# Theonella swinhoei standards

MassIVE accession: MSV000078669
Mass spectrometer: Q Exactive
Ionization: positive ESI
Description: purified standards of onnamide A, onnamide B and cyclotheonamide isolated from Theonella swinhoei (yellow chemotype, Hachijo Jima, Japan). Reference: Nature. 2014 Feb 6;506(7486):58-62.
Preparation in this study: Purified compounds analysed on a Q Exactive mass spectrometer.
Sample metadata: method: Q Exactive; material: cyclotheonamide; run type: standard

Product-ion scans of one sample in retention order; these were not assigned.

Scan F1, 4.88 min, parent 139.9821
80.9455;9%
81.0703;4%
95.0859;8%
98.9558;4%
98.9845;38%
100.0761;5%
114.9712;5%
115.9702;8%
116.9663;100%
117.9661;8%
139.9819;63%

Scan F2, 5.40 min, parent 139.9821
80.9455;11%
95.0859;8%
98.9556;4%
98.9845;40%
100.0756;5%
114.9713;4%
115.9701;8%
116.9662;100%
117.9662;8%
139.9819;75%

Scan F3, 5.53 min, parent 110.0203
56.9655;21%
70.0132;4%
77.9991;6%
79.0183;32%
86.0068;6%
87.0044;100%
88.0046;7%
88.0235;25%
96.0096;13%
97.0099;8%

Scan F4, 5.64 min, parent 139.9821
80.9455;10%
95.0858;8%
98.9556;5%
98.9845;32%
100.0760;5%
114.9710;5%
115.9700;7%
116.9662;100%
117.9663;7%
139.9819;69%

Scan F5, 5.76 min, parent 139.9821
80.9455;14%
95.0858;7%
98.9557;5%
98.9844;38%
100.0757;5%
114.9711;5%
115.9701;7%
116.9662;100%
117.9662;9%
139.9819;70%

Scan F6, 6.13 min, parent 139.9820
80.9455;10%
95.0858;7%
98.9559;5%
98.9845;36%
100.0759;4%
114.9710;6%
115.9702;9%
116.9662;100%
117.9662;9%
139.9819;73%

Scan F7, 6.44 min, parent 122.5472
56.9655;27%
70.0131;11%
79.0183;100%
88.0236;73%
97.0287;4%
104.0709;5%

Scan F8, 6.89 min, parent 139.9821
80.9454;15%
95.0859;7%
98.9557;6%
98.9845;41%
100.0761;5%
114.9710;6%
115.9699;9%
116.9662;100%
117.9662;9%
139.9819;75%

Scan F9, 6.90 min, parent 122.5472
56.9655;26%
61.0403;4%
70.0131;15%
79.0183;100%
88.0235;66%
97.0287;4%
104.0707;5%

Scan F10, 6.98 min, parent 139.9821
80.9455;15%
81.0702;5%
95.0859;8%
98.9560;5%
98.9845;35%
100.0758;4%
115.9701;9%
116.9663;100%
117.9661;10%
139.9819;72%

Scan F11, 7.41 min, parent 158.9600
55.9352;12%
113.9637;5%
125.0024;12%
128.9505;22%
135.9450;9%
146.9611;13%
157.0833;100%

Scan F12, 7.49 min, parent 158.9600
55.9351;13%
58.0660;4%
113.9634;5%
114.9716;5%
125.0025;5%
128.9508;24%
135.9450;13%
146.9607;4%
153.9559;4%
157.0834;100%

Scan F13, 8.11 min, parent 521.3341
102.0915;32%
302.1952;13%
485.3571;100%
486.3606;27%

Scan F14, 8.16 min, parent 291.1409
157.0832;16%
166.0975;1%
291.1405;100%

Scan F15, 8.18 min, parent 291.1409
157.0833;16%
158.0868;1%
291.1407;100%

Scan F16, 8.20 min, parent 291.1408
157.0833;19%
291.1407;100%

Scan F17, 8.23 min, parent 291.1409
157.0832;27%
158.0862;2%
291.1405;100%

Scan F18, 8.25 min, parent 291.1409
157.0832;32%
158.0868;2%
291.1406;100%

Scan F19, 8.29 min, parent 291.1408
157.0833;39%
158.0864;3%
291.1406;100%

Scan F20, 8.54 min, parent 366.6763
120.0809;6%
167.0925;33%
189.1018;9%
264.1446;5%
267.8820;5%
295.1431;19%
309.1587;4%
323.1695;6%
343.6732;100%
344.1745;46%
344.6758;10%
348.6653;5%
352.6788;8%
357.6706;57%
358.1722;25%
358.6733;7%
360.1768;7%
366.6757;14%

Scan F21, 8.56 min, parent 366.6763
120.0809;5%
167.0925;30%
189.1019;9%
264.1451;5%
295.1432;16%
323.1693;7%
335.1603;4%
343.6733;100%
344.1747;44%
344.6766;11%
348.6654;4%
352.6781;5%
357.6705;58%
358.1720;26%
358.6737;8%
360.1764;6%
366.6757;13%

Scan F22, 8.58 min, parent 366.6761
120.0808;6%
157.0833;4%
167.0925;32%
189.1017;10%
264.1448;5%
267.8825;5%
295.1433;18%
323.1693;10%
343.6733;100%
344.1747;47%
344.6758;12%
352.6782;7%
357.6706;60%
358.1720;29%
358.6727;6%
360.1772;5%
366.6758;13%

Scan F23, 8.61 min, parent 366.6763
120.0807;7%
157.0829;8%
167.0924;33%
189.1020;10%
264.1441;6%
267.8827;11%
269.0002;4%
295.1432;18%
321.9291;6%
323.1695;22%
343.6732;100%
344.1748;45%
344.6761;11%
352.6783;6%
357.6706;55%
358.1721;27%
358.6749;6%
360.1759;6%
366.6760;14%

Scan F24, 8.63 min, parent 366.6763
120.0809;18%
157.0839;10%
167.0925;41%
189.1016;8%
264.1451;6%
267.8821;13%
285.2780;8%
295.1434;21%
321.9287;6%
323.1694;21%
343.6732;100%
344.1748;43%
344.6769;12%
352.6783;4%
357.6704;59%
358.1719;23%
358.6729;7%
360.1779;9%
366.6750;13%

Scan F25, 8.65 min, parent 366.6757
107.0492;5%
120.0809;100%
121.0843;9%
165.1020;5%
167.0925;59%
168.0965;5%
173.0592;5%
190.0859;8%
264.1448;8%
276.1246;6%
284.1366;19%
337.1535;5%
343.6732;14%
344.1746;7%
357.6707;60%
358.1720;28%
358.6731;9%
360.1769;20%
361.1794;5%

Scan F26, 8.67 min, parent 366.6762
107.0493;4%
120.0809;100%
121.0843;9%
165.1020;5%
167.0925;57%
173.0593;4%
190.0858;7%
264.1450;7%
276.1247;6%
284.1365;21%
337.1535;5%
357.6706;48%
358.1721;25%
358.6734;8%
360.1768;18%

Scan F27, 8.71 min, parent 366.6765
107.0494;4%
120.0809;100%
121.0843;11%
165.1021;6%
167.0925;61%
168.0966;4%
190.0859;7%
264.1450;7%
276.1251;5%
284.1367;22%
337.1541;4%
357.6707;45%
358.1721;22%
358.6730;6%
360.1770;18%

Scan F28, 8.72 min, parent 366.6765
120.0808;100%
121.0842;10%
165.1019;5%
167.0924;58%
168.0963;4%
173.0592;4%
190.0858;6%
264.1443;6%
276.1248;6%
284.1366;19%
337.1544;5%
357.6704;54%
358.1718;27%
358.6735;8%
360.1767;19%

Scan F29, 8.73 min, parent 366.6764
107.0494;4%
120.0808;100%
121.0843;8%
165.1021;6%
167.0924;54%
168.0963;4%
173.0598;5%
190.0860;8%
264.1452;7%
276.1244;5%
284.1369;17%
337.1532;4%
357.6705;40%
358.1722;19%
358.6733;5%
360.1767;19%

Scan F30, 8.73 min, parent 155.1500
58.0659;8%
69.0674;2%
73.0766;20%
139.9269;2%
155.1540;100%

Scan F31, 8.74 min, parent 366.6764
107.0495;4%
120.0809;100%
121.0842;9%
165.1017;6%
167.0925;58%
168.0967;4%
173.0594;5%
190.0859;7%
264.1448;7%
276.1247;6%
284.1367;21%
337.1534;5%
357.6706;51%
358.1720;24%
358.6731;6%
360.1771;19%
361.1804;4%

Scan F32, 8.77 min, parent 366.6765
107.0494;4%
120.0809;100%
121.0844;7%
165.1019;5%
167.0925;52%
190.0862;6%
264.1447;7%
276.1253;7%
284.1367;17%
357.6708;43%
358.1722;21%
358.6732;5%
360.1768;17%
366.6770;5%

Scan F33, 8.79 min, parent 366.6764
107.0492;4%
120.0809;100%
121.0842;9%
165.1021;6%
167.0924;55%
168.0966;4%
190.0859;7%
264.1449;8%
276.1245;5%
284.1366;19%
337.1547;5%
357.6707;53%
358.1720;25%
358.6731;6%
360.1768;15%
365.1759;4%
366.6764;6%

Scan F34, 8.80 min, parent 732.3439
167.0923;58%
264.1451;12%
360.1772;11%
550.2393;13%
714.3339;100%
715.3355;49%

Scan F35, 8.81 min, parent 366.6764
120.0808;100%
121.0842;10%
165.1020;6%
167.0925;54%
168.0963;4%
190.0860;7%
264.1448;9%
276.1249;6%
284.1366;19%
304.1284;5%
337.1534;5%
357.6707;52%
358.1721;23%
358.6734;6%
360.1766;16%

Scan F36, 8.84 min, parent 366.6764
107.0493;4%
120.0809;100%
121.0843;8%
165.1020;6%
167.0924;55%
168.0966;4%
190.0858;7%
264.1447;9%
276.1249;6%
282.1549;4%
284.1367;18%
304.1280;5%
337.1537;5%
357.6706;59%
358.1720;26%
358.6731;8%
360.1765;19%

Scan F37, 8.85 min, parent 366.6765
107.0494;5%
120.0808;100%
121.0843;9%
165.1020;5%
167.0924;57%
168.0961;4%
173.0593;4%
190.0859;7%
264.1451;10%
276.1248;7%
282.1560;4%
284.1365;17%
304.1279;5%
337.1540;5%
357.6706;54%
358.1721;25%
358.6737;6%
360.1769;17%

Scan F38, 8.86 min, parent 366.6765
107.0494;5%
120.0808;100%
121.0844;9%
165.1019;6%
167.0924;58%
168.0965;5%
173.0594;4%
190.0860;7%
264.1453;9%
276.1253;6%
282.1558;5%
284.1363;19%
304.1280;5%
337.1535;6%
343.6727;6%
357.6705;54%
358.1719;26%
358.6746;6%
360.1767;19%

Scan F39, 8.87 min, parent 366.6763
107.0494;4%
120.0808;100%
121.0842;9%
165.1022;5%
167.0925;58%
168.0964;4%
173.0593;5%
190.0859;6%
264.1447;9%
276.1249;6%
284.1363;16%
304.1279;5%
337.1530;5%
357.6705;46%
358.1717;24%
358.6732;6%
360.1770;16%

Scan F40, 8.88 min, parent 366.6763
107.0494;4%
120.0809;100%
121.0843;8%
165.1022;6%
167.0925;55%
168.0967;4%
190.0858;7%
264.1446;9%
276.1242;6%
282.1558;4%
284.1368;21%
304.1278;6%
337.1539;5%
343.6740;7%
357.6706;60%
358.1721;27%
358.6733;8%
360.1767;17%
366.6766;4%

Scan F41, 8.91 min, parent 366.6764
120.0809;100%
121.0843;8%
165.1019;7%
167.0925;56%
168.0968;4%
173.0594;4%
190.0857;7%
264.1448;10%
276.1247;8%
282.1561;4%
284.1365;20%
304.1292;5%
337.1544;5%
343.6729;7%
357.6707;56%
358.1721;29%
358.6730;6%
360.1768;18%
361.1798;4%

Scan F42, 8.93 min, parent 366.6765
107.0494;4%
120.0808;100%
121.0843;10%
165.1018;6%
167.0924;60%
168.0960;5%
173.0598;5%
190.0859;6%
264.1447;9%
276.1245;5%
284.1363;20%
337.1534;5%
343.6732;5%
357.6703;53%
358.1723;24%
358.6728;7%
360.1765;16%

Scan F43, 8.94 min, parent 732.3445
167.0926;50%
264.1445;13%
360.1766;15%
550.2401;7%
618.2133;4%
714.2132;5%
714.3334;100%
715.3378;54%

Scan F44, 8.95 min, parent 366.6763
107.0493;5%
120.0808;100%
121.0842;8%
165.1019;6%
167.0924;54%
168.0964;4%
173.0592;5%
190.0857;8%
264.1448;10%
276.1256;5%
282.1555;4%
284.1365;19%
304.1292;5%
337.1543;5%
343.6740;6%
357.6704;47%
358.1720;23%
358.6733;7%
360.1765;17%
365.1751;6%

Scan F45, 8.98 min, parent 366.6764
120.0808;100%
121.0843;9%
165.1023;6%
167.0925;58%
173.0596;5%
190.0859;8%
264.1451;11%
276.1251;5%
282.1550;7%
284.1367;17%
337.1536;5%
343.6733;7%
357.6705;55%
358.1721;27%
358.6730;9%
360.1767;16%

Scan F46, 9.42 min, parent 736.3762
686.3403;2%
687.3252;4%
704.3495;61%
705.3524;29%
706.3556;2%
736.3759;100%

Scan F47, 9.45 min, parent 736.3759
686.3386;3%
687.3279;3%
704.3497;65%
705.3525;28%
734.3479;3%
736.3757;100%

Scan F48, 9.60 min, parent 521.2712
229.1541;6%
251.1019;1%
293.1236;23%
294.1264;4%
385.2541;2%
408.1866;4%
521.2705;100%

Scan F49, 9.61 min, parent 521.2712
70.0656;1%
229.1541;7%
251.1019;2%
293.1236;27%
294.1266;5%
385.2549;2%
408.1864;5%
409.1898;1%
521.2705;100%

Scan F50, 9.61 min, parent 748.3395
115.0866;1%
140.0817;1%
211.1181;2%
267.1232;5%
295.1183;14%
296.1227;2%
418.2073;1%
589.2527;1%
695.2932;1%
712.3192;17%
713.3205;8%
714.3214;1%
730.3285;23%
731.3307;11%
732.3439;10%
748.3388;100%

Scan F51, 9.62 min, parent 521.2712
229.1542;6%
251.1018;2%
293.1236;23%
294.1266;3%
385.2544;2%
408.1863;4%
521.2706;100%

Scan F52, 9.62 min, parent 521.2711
70.0658;1%
229.1541;7%
251.1021;2%
293.1236;24%
294.1264;4%
385.2550;2%
408.1868;4%
521.2706;100%

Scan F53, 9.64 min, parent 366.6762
70.0658;5%
107.0493;23%
173.0594;11%
188.0702;6%
190.0859;23%
249.1337;7%
263.1314;6%
343.6736;8%
344.1684;5%
352.6783;13%
353.1805;5%
357.6705;100%
358.1718;47%
358.6731;13%
366.6755;9%

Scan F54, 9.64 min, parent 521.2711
229.1539;6%
251.1019;2%
293.1235;24%
294.1265;3%
385.2555;2%
408.1870;4%
521.2706;100%

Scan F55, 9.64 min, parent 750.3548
732.3441;100%
733.3469;46%
750.3544;59%

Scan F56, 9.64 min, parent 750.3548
732.3441;100%
733.3469;54%
734.3495;16%
750.3543;58%

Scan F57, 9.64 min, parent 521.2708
70.0657;1%
229.1541;7%
230.1575;1%
251.1018;2%
293.1235;25%
294.1264;4%
385.2536;2%
408.1861;4%
409.1875;1%
521.2704;100%

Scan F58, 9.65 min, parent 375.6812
107.0493;15%
173.0594;9%
190.0858;17%
343.6731;5%
344.1691;5%
352.6784;13%
353.1799;6%
357.6705;100%
358.1718;47%
358.6731;13%
366.6755;10%
367.1770;5%

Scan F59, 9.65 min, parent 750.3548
732.3438;100%
733.3464;86%
734.3491;29%
735.3522;5%
750.3538;55%

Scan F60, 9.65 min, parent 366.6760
107.0493;22%
173.0594;11%
190.0859;21%
249.1341;5%
343.6733;6%
344.1678;4%
351.6707;6%
352.6784;9%
357.6705;100%
358.1720;45%
358.6734;13%
366.6751;5%

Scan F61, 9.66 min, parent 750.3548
732.3440;100%
733.3469;47%
750.3546;60%

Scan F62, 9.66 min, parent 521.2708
229.1539;6%
251.1023;2%
293.1235;23%
294.1263;4%
385.2545;2%
408.1867;4%
521.2705;100%

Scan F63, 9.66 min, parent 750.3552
732.3442;100%
733.3467;55%
734.3489;15%
750.3546;56%
